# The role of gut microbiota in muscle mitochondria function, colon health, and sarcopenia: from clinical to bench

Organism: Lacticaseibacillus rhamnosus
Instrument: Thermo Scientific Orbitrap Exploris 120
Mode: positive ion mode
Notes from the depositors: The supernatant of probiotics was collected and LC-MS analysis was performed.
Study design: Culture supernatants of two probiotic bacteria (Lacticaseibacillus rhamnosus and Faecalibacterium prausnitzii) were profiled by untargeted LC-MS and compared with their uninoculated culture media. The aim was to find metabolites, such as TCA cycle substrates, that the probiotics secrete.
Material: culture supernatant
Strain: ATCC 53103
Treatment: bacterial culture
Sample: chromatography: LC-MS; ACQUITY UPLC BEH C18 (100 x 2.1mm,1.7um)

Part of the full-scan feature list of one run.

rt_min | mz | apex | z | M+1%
1.16 | 895.6 | 1.1e6 | - | -
1.16 | 933.5 | 1.1e6 | - | -
1.16 | 315.1 | 1.1e6 | - | -
1.16 | 73.3 | 1.0e6 | - | -
1.16 | 777.0 | 9.5e5 | - | -
1.16 | 908.6 | 9.4e5 | - | -
1.16 | 298.2 | 9.2e5 | - | -
1.16 | 603.4 | 8.8e5 | - | -
1.16 | 888.6 | 7.7e5 | - | -
1.16 | 655.4 | 7.6e5 | - | -
1.16 | 641.1 | 7.2e5 | - | -
1.16 | 81.8 | 7.0e5 | - | -
1.16 | 86.1 | 7.0e5 | - | -
1.16 | 944.3 | 6.7e5 | - | -
1.16 | 640.8 | 4.9e5 | - | -
1.17 | 866.1 | 2.3e6 | - | -
1.17 | 967.6 | 1.9e6 | - | -
1.17 | 446.8 | 1.6e6 | - | -
1.17 | 940.6 | 1.5e6 | 1 | 85
1.17 | 1002.1 | 1.3e6 | - | -
1.17 | 197.1 | 1.0e6 | - | -
1.17 | 857.1 | 1.0e6 | - | -
1.17 | 497.8 | 8.3e5 | - | -
1.17 | 92.1 | 6.8e5 | - | -
1.17 | 757.5 | 6.7e5 | - | -
1.17 | 209.1 | 6.3e5 | - | -
1.18 | 150.1 | 6.0e5 | - | -
1.18 | 206.0 | 5.5e5 | - | -
1.19 | 737.4 | 5.8e6 | 1 | 34
1.19 | 936.1 | 1.6e6 | - | -
1.19 | 641.4 | 7.2e5 | - | -
1.21 | 690.1 | 4.9e6 | - | -
1.21 | 665.1 | 2.9e6 | - | -
1.21 | 267.1 | 2.1e6 | - | -
1.21 | 368.7 | 2.1e6 | - | -
1.21 | 226.1 | 1.7e6 | - | -
1.21 | 666.4 | 1.4e6 | - | -
1.21 | 181.1 | 1.1e6 | - | -
1.21 | 617.7 | 1.0e6 | - | -
1.21 | 618.1 | 9.7e5 | - | -
1.21 | 385.2 | 8.8e5 | - | -
1.21 | 951.2 | 8.8e5 | - | -
1.21 | 764.5 | 8.6e5 | - | -
1.21 | 391.2 | 8.5e5 | - | -
1.21 | 459.3 | 8.5e5 | - | -
1.21 | 652.1 | 7.3e5 | - | -
1.21 | 510.8 | 6.3e5 | - | -
1.21 | 670.4 | 6.1e5 | - | -
1.21 | 180.1 | 5.8e5 | - | -
1.21 | 801.5 | 5.7e5 | - | -
1.21 | 576.3 | 5.1e5 | - | -
1.22 | 659.1 | 2.4e6 | - | -
1.22 | 627.1 | 1.6e6 | - | -
1.22 | 244.1 | 1.3e6 | - | -
1.22 | 479.8 | 9.2e5 | - | -
1.22 | 626.7 | 6.3e5 | - | -
1.23 | 319.1 | 6.9e5 | - | -
1.23 | 230.1 | 5.2e5 | - | -
1.24 | 447.8 | 1.5e6 | - | -
1.24 | 118.1 | 8.7e5 | - | -
1.24 | 214.1 | 7.4e5 | - | -
1.24 | 380.1 | 6.9e5 | - | -
1.25 | 186.1 | 7.5e6 | 1 | 9
1.25 | 166.1 | 3.0e6 | - | -
1.25 | 478.8 | 1.9e6 | - | -
1.25 | 436.8 | 1.8e6 | - | -
1.25 | 821.0 | 1.7e6 | - | -
1.25 | 923.1 | 1.3e6 | - | -
1.25 | 888.6 | 1.1e6 | - | -
1.25 | 156.1 | 1.1e6 | - | -
1.25 | 946.6 | 9.0e5 | - | -
1.25 | 944.3 | 6.7e5 | - | -
1.25 | 657.1 | 5.4e5 | - | -
1.25 | 943.6 | 5.1e5 | - | -
1.25 | 669.4 | 5.1e5 | - | -
1.26 | 89.1 | 5.1e6 | - | -
1.26 | 400.2 | 2.1e6 | - | -
1.26 | 666.1 | 2.1e6 | 1 | 17
1.26 | 126.1 | 1.4e6 | - | -
1.26 | 1004.6 | 6.5e5 | - | -
1.26 | 259.1 | 4.8e5 | - | -
1.27 | 705.1 | 1.1e6 | - | -
1.27 | 994.6 | 9.0e5 | - | -
1.27 | 646.8 | 6.1e5 | - | -
1.27 | 612.1 | 5.5e5 | - | -
1.28 | 501.3 | 1.4e6 | - | -
1.28 | 647.1 | 9.8e5 | - | -
1.28 | 669.8 | 9.5e5 | - | -
1.28 | 252.1 | 6.1e5 | - | -
1.28 | 617.1 | 6.0e5 | - | -
1.29 | 679.8 | 1.2e6 | - | -
1.29 | 680.1 | 9.6e5 | - | -
1.29 | 172.1 | 8.6e5 | - | -
1.29 | 676.4 | 8.2e5 | - | -
1.29 | 71.7 | 7.9e5 | - | -
1.29 | 684.1 | 5.5e5 | - | -
1.29 | 698.8 | 5.4e5 | - | -
1.29 | 106.4 | 5.4e5 | - | -
1.29 | 282.1 | 5.3e5 | - | -
1.30 | 278.1 | 7.3e6 | 1 | 12
1.30 | 233.1 | 4.0e6 | 1 | 12
1.30 | 960.1 | 3.9e6 | - | -
1.30 | 1004.2 | 3.5e6 | - | -
1.30 | 923.1 | 3.0e6 | - | -
1.30 | 191.2 | 2.8e6 | 1 | 13
1.30 | 300.1 | 2.5e6 | - | -
1.30 | 261.1 | 1.9e6 | - | -
1.30 | 680.8 | 1.7e6 | - | -
1.30 | 267.1 | 1.5e6 | - | -
1.30 | 893.6 | 1.5e6 | - | -
1.30 | 972.6 | 1.4e6 | - | -
1.30 | 973.2 | 1.3e6 | - | -
1.30 | 910.6 | 1.0e6 | - | -
1.30 | 647.4 | 1.0e6 | - | -
1.30 | 968.6 | 8.7e5 | - | -
1.30 | 929.6 | 7.9e5 | - | -
1.30 | 939.6 | 7.8e5 | - | -
1.30 | 86.7 | 6.8e5 | - | -
1.30 | 684.4 | 6.7e5 | - | -
1.30 | 295.1 | 6.4e5 | 1 | 33
1.30 | 951.6 | 5.7e5 | - | -
1.30 | 613.1 | 5.5e5 | - | -
1.30 | 925.1 | 5.5e5 | - | -
1.33 | 468.8 | 6.0e5 | - | -
1.34 | 113.0 | 6.7e6 | - | -
1.34 | 621.1 | 8.6e5 | - | -
1.34 | 630.1 | 7.3e5 | - | -
1.34 | 313.1 | 5.7e5 | - | -
1.35 | 114.1 | 5.2e6 | - | -
1.35 | 201.1 | 1.9e6 | - | -
1.35 | 644.8 | 1.2e6 | - | -
1.36 | 155.1 | 1.5e6 | - | -
1.36 | 257.1 | 5.5e5 | - | -
1.37 | 86.1 | 4.0e6 | - | -
1.37 | 87.0 | 3.8e6 | - | -
1.37 | 715.1 | 2.4e6 | - | -
1.37 | 169.1 | 2.2e6 | - | -
1.37 | 340.0 | 1.7e6 | - | -
1.37 | 338.0 | 1.6e6 | - | -
1.37 | 709.1 | 1.5e6 | - | -
1.37 | 287.0 | 5.3e5 | - | -
1.38 | 151.1 | 5.4e6 | 1 | 13
1.38 | 713.1 | 3.1e6 | - | -
1.38 | 332.1 | 1.6e6 | - | -
1.38 | 336.1 | 1.2e6 | - | -
1.38 | 285.0 | 8.8e5 | - | -
1.38 | 974.3 | 6.1e5 | - | -
1.40 | 185.1 | 6.6e6 | - | -
1.40 | 960.1 | 2.8e6 | 1 | 22
1.40 | 711.1 | 2.7e6 | - | -
1.40 | 717.1 | 1.4e6 | - | -
1.40 | 444.3 | 1.1e6 | - | -
1.40 | 177.0 | 1.1e6 | - | -
1.40 | 105.1 | 1.1e6 | - | -
1.40 | 179.0 | 1.0e6 | - | -
1.40 | 924.1 | 9.9e5 | - | -
1.40 | 674.1 | 7.9e5 | - | -
1.40 | 936.1 | 6.2e5 | - | -
1.41 | 916.6 | 5.8e6 | 1 | 46
1.41 | 910.1 | 1.5e6 | - | -
1.41 | 249.1 | 1.4e6 | - | -
1.41 | 983.6 | 1.3e6 | - | -
1.41 | 1010.6 | 1.3e6 | - | -
1.41 | 984.1 | 9.7e5 | - | -
1.41 | 896.1 | 8.0e5 | - | -
1.41 | 342.0 | 6.8e5 | - | -
1.41 | 241.1 | 6.6e5 | - | -
1.41 | 1006.1 | 5.0e5 | - | -
1.43 | 1000.6 | 7.3e6 | 1 | 47
1.43 | 1003.6 | 5.5e6 | 1 | 20
1.43 | 1025.7 | 4.9e6 | - | -
1.43 | 909.6 | 2.1e6 | - | -
1.43 | 967.6 | 2.0e6 | - | -
1.43 | 968.1 | 1.6e6 | - | -
1.43 | 945.1 | 1.6e6 | - | -
1.43 | 1048.2 | 1.6e6 | - | -
1.43 | 989.1 | 1.4e6 | - | -
1.43 | 961.6 | 1.2e6 | 1 | 51
1.43 | 982.6 | 1.1e6 | - | -
1.43 | 648.4 | 1.0e6 | - | -
1.43 | 1007.1 | 7.9e5 | - | -
1.43 | 557.8 | 6.8e5 | - | -
1.43 | 256.1 | 6.5e5 | - | -
1.43 | 621.0 | 5.7e5 | - | -
1.44 | 250.1 | 4.5e6 | - | -
1.44 | 1004.1 | 2.8e6 | - | -
1.44 | 945.6 | 2.6e6 | - | -
1.44 | 1026.2 | 2.4e6 | - | -
1.44 | 960.1 | 2.2e6 | 1 | 28
1.44 | 946.1 | 1.9e6 | - | -
1.44 | 886.6 | 1.3e6 | - | -
1.44 | 122.1 | 9.5e5 | - | -
1.44 | 848.6 | 9.2e5 | - | -
1.44 | 976.1 | 7.9e5 | - | -
1.44 | 690.8 | 7.9e5 | - | -
1.44 | 975.6 | 7.7e5 | - | -
1.44 | 175.0 | 5.3e5 | - | -
1.44 | 377.2 | 5.0e5 | - | -
1.44 | 998.1 | 4.9e5 | - | -
1.45 | 557.3 | 9.8e5 | - | -
1.45 | 908.6 | 8.4e5 | - | -
1.45 | 295.1 | 6.5e5 | - | -
1.45 | 893.6 | 5.8e5 | - | -
1.45 | 579.3 | 5.1e5 | - | -
1.46 | 159.0 | 4.1e6 | - | -
1.46 | 324.1 | 3.2e6 | 1 | 17
1.46 | 194.1 | 1.2e6 | - | -
1.46 | 243.1 | 1.0e6 | - | -
1.46 | 221.1 | 9.2e5 | - | -
1.46 | 535.3 | 6.3e5 | - | -
1.46 | 204.1 | 5.6e5 | - | -
1.47 | 404.1 | 6.7e6 | 1 | 18
1.47 | 468.3 | 3.5e6 | - | -
1.47 | 932.6 | 1.1e6 | - | -
1.47 | 183.1 | 1.1e6 | - | -
1.47 | 684.4 | 9.1e5 | - | -
1.47 | 958.1 | 9.0e5 | - | -
1.47 | 909.1 | 7.0e5 | - | -
1.47 | 845.4 | 6.3e5 | - | -
1.47 | 995.1 | 5.8e5 | - | -
1.47 | 845.5 | 5.4e5 | - | -
1.47 | 539.3 | 5.4e5 | - | -
1.47 | 222.1 | 5.3e5 | - | -
1.47 | 713.5 | 5.2e5 | - | -
1.47 | 879.1 | 5.0e5 | - | -
1.48 | 642.1 | 1.3e6 | - | -
1.48 | 207.1 | 9.7e5 | - | -
1.48 | 770.5 | 5.1e5 | - | -
1.49 | 688.4 | 2.1e6 | - | -
1.49 | 627.7 | 6.8e5 | - | -
1.49 | 1008.1 | 5.4e5 | - | -
1.51 | 371.2 | 1.5e6 | - | -
1.51 | 635.7 | 1.4e6 | - | -
1.51 | 719.8 | 1.3e6 | - | -
1.51 | 973.6 | 1.0e6 | - | -
1.51 | 975.0 | 8.2e5 | - | -
1.51 | 895.6 | 8.0e5 | - | -
1.51 | 961.6 | 7.6e5 | - | -
1.51 | 603.1 | 6.4e5 | - | -
1.51 | 655.4 | 6.3e5 | - | -
1.51 | 951.0 | 6.0e5 | - | -
1.51 | 459.3 | 5.5e5 | - | -
1.52 | 272.1 | 4.6e6 | 1 | 10
1.52 | 651.4 | 2.8e6 | - | -
1.52 | 650.8 | 2.7e6 | - | -
1.52 | 650.4 | 2.6e6 | - | -
1.52 | 627.4 | 2.3e6 | - | -
1.52 | 842.5 | 2.3e6 | - | -
1.52 | 1004.1 | 2.3e6 | - | -
1.52 | 674.1 | 2.3e6 | - | -
1.52 | 659.4 | 2.2e6 | - | -
1.52 | 843.0 | 1.7e6 | - | -
1.52 | 534.3 | 1.7e6 | - | -
1.52 | 967.1 | 1.6e6 | - | -
1.52 | 412.7 | 1.6e6 | - | -
1.52 | 627.1 | 1.5e6 | - | -
1.52 | 684.8 | 1.3e6 | - | -
1.52 | 974.3 | 1.2e6 | - | -
1.52 | 112.1 | 1.1e6 | - | -
1.52 | 617.7 | 9.5e5 | - | -
1.52 | 670.1 | 9.1e5 | - | -
1.52 | 1002.1 | 8.1e5 | - | -
1.52 | 523.3 | 7.6e5 | - | -
1.52 | 73.3 | 7.2e5 | - | -
1.52 | 187.1 | 6.9e5 | - | -
1.52 | 684.1 | 6.6e5 | - | -
1.52 | 231.1 | 6.1e5 | - | -
1.52 | 157.1 | 5.9e5 | - | -
1.52 | 611.7 | 5.8e5 | - | -
1.54 | 618.1 | 6.4e5 | - | -
1.55 | 974.3 | 1.2e6 | - | -
1.55 | 669.8 | 8.3e5 | - | -
1.55 | 647.1 | 6.6e5 | - | -
1.55 | 965.6 | 6.0e5 | - | -
1.55 | 173.1 | 4.9e5 | - | -
1.56 | 154.1 | 8.0e6 | 1 | 7
1.56 | 675.4 | 6.2e6 | - | -
1.56 | 444.3 | 4.2e6 | - | -
1.56 | 675.8 | 2.6e6 | - | -
1.56 | 215.1 | 1.9e6 | - | -
1.56 | 966.6 | 1.9e6 | - | -
1.56 | 931.6 | 1.7e6 | - | -
1.56 | 111.1 | 1.6e6 | - | -
1.56 | 691.1 | 1.2e6 | 1 | 69
1.56 | 301.1 | 9.8e5 | - | -
1.56 | 1002.2 | 9.7e5 | - | -
1.56 | 212.1 | 9.4e5 | - | -
1.56 | 401.8 | 5.5e5 | - | -
1.56 | 987.3 | 5.1e5 | - | -
1.56 | 964.6 | 4.9e5 | 1 | 84
1.57 | 868.5 | 5.0e6 | 1 | 45
1.57 | 864.6 | 2.1e6 | - | -
1.57 | 989.6 | 1.8e6 | - | -
1.57 | 932.1 | 1.7e6 | - | -
1.57 | 988.6 | 1.7e6 | - | -
1.57 | 989.3 | 1.6e6 | 1 | 75
1.57 | 1044.6 | 1.4e6 | 1 | 53
1.57 | 954.1 | 1.2e6 | - | -
1.57 | 960.6 | 1.1e6 | - | -
1.57 | 1023.7 | 9.1e5 | - | -
1.57 | 954.6 | 9.1e5 | - | -
1.57 | 1024.2 | 8.9e5 | - | -
1.57 | 1018.3 | 8.8e5 | - | -
1.57 | 956.5 | 8.4e5 | - | -
1.57 | 143.1 | 7.8e5 | - | -
1.57 | 699.5 | 6.6e5 | - | -
1.57 | 754.4 | 5.8e5 | - | -
1.57 | 1017.2 | 5.0e5 | - | -
1.58 | 665.8 | 3.6e6 | 1 | 16
1.58 | 665.1 | 2.7e6 | - | -
1.58 | 666.1 | 2.4e6 | - | -
1.58 | 865.0 | 2.1e6 | - | -
1.58 | 642.1 | 1.7e6 | - | -
1.58 | 666.4 | 1.4e6 | - | -
1.58 | 1005.6 | 1.3e6 | - | -
1.58 | 931.1 | 1.1e6 | - | -
1.58 | 434.8 | 1.0e6 | - | -
1.58 | 578.3 | 9.7e5 | - | -
1.58 | 918.1 | 8.9e5 | - | -
1.58 | 1016.7 | 8.0e5 | - | -
1.58 | 646.4 | 7.8e5 | - | -
1.58 | 699.1 | 7.7e5 | - | -
1.58 | 988.3 | 7.6e5 | - | -
1.58 | 1039.2 | 7.4e5 | - | -
1.58 | 973.0 | 7.4e5 | - | -
1.58 | 994.7 | 7.2e5 | 1 | 80
1.58 | 946.6 | 6.9e5 | - | -
1.58 | 987.6 | 6.9e5 | - | -
1.58 | 541.8 | 6.8e5 | - | -
1.58 | 889.4 | 5.9e5 | - | -
1.58 | 979.3 | 5.6e5 | - | -
1.58 | 621.0 | 5.5e5 | - | -
1.58 | 416.3 | 5.4e5 | - | -
1.58 | 763.2 | 5.4e5 | - | -
1.58 | 188.1 | 5.2e5 | - | -
1.59 | 214.1 | 5.7e6 | - | -
1.59 | 959.2 | 1.5e6 | - | -
1.59 | 218.1 | 9.9e5 | - | -
1.59 | 973.3 | 6.6e5 | - | -
1.59 | 196.1 | 6.5e5 | - | -
1.59 | 265.1 | 6.3e5 | - | -
1.61 | 641.8 | 1.9e6 | - | -
1.61 | 989.0 | 1.9e6 | - | -
1.61 | 674.1 | 1.7e6 | - | -
1.61 | 717.8 | 1.5e6 | - | -
1.61 | 974.3 | 1.4e6 | - | -
1.61 | 974.0 | 1.1e6 | - | -
1.61 | 976.1 | 8.7e5 | - | -
1.61 | 698.5 | 5.9e5 | - | -
1.61 | 965.0 | 5.8e5 | - | -
1.62 | 1024.7 | 7.6e6 | - | -
1.62 | 1025.2 | 7.3e6 | - | -
1.62 | 511.8 | 6.2e6 | 1 | 15
1.62 | 665.4 | 3.1e6 | - | -
1.62 | 688.4 | 2.6e6 | - | -
1.62 | 886.6 | 2.3e6 | - | -
1.62 | 887.1 | 2.2e6 | - | -
1.62 | 703.1 | 1.8e6 | - | -
1.62 | 656.4 | 1.6e6 | - | -
1.62 | 734.5 | 1.4e6 | - | -
1.62 | 466.8 | 1.4e6 | - | -
1.62 | 709.1 | 1.3e6 | - | -
1.62 | 76.6 | 1.1e6 | - | -
1.62 | 1026.7 | 9.6e5 | 1 | 43
1.62 | 1011.1 | 9.1e5 | - | -
1.62 | 990.6 | 8.4e5 | - | -
1.62 | 481.3 | 8.1e5 | - | -
1.62 | 681.4 | 7.3e5 | - | -
1.62 | 939.6 | 7.2e5 | - | -
1.62 | 994.0 | 6.5e5 | - | -
1.62 | 996.6 | 5.7e5 | - | -
1.62 | 661.4 | 5.6e5 | - | -
1.62 | 1060.7 | 5.2e5 | - | -
1.63 | 1003.2 | 2.7e6 | - | -
1.63 | 174.1 | 5.5e5 | - | -
1.63 | 1113.7 | 5.0e5 | - | -
1.65 | 158.1 | 2.9e6 | - | -
1.65 | 680.8 | 2.7e6 | - | -
1.65 | 75.1 | 2.1e6 | - | -
1.65 | 681.1 | 1.5e6 | - | -
1.65 | 156.1 | 1.5e6 | - | -
1.65 | 930.6 | 1.3e6 | - | -
1.65 | 705.5 | 8.3e5 | - | -
1.65 | 706.1 | 6.5e5 | - | -
1.65 | 313.1 | 6.4e5 | - | -
1.65 | 980.3 | 5.1e5 | - | -
1.66 | 688.8 | 2.3e6 | - | -
1.66 | 311.1 | 1.5e6 | - | -
1.66 | 1003.3 | 1.4e6 | - | -
1.66 | 162.1 | 1.3e6 | - | -
1.66 | 271.2 | 8.7e5 | - | -
1.66 | 330.2 | 6.7e5 | - | -
1.66 | 556.3 | 6.2e5 | - | -
1.68 | 1061.7 | 6.8e5 | - | -
1.68 | 131.1 | 6.4e5 | - | -
1.68 | 438.8 | 4.9e5 | - | -
1.69 | 1046.7 | 5.3e6 | 1 | 86
1.69 | 1047.2 | 5.2e6 | 1 | 32
1.69 | 242.1 | 4.2e6 | - | -
1.69 | 533.8 | 3.7e6 | - | -
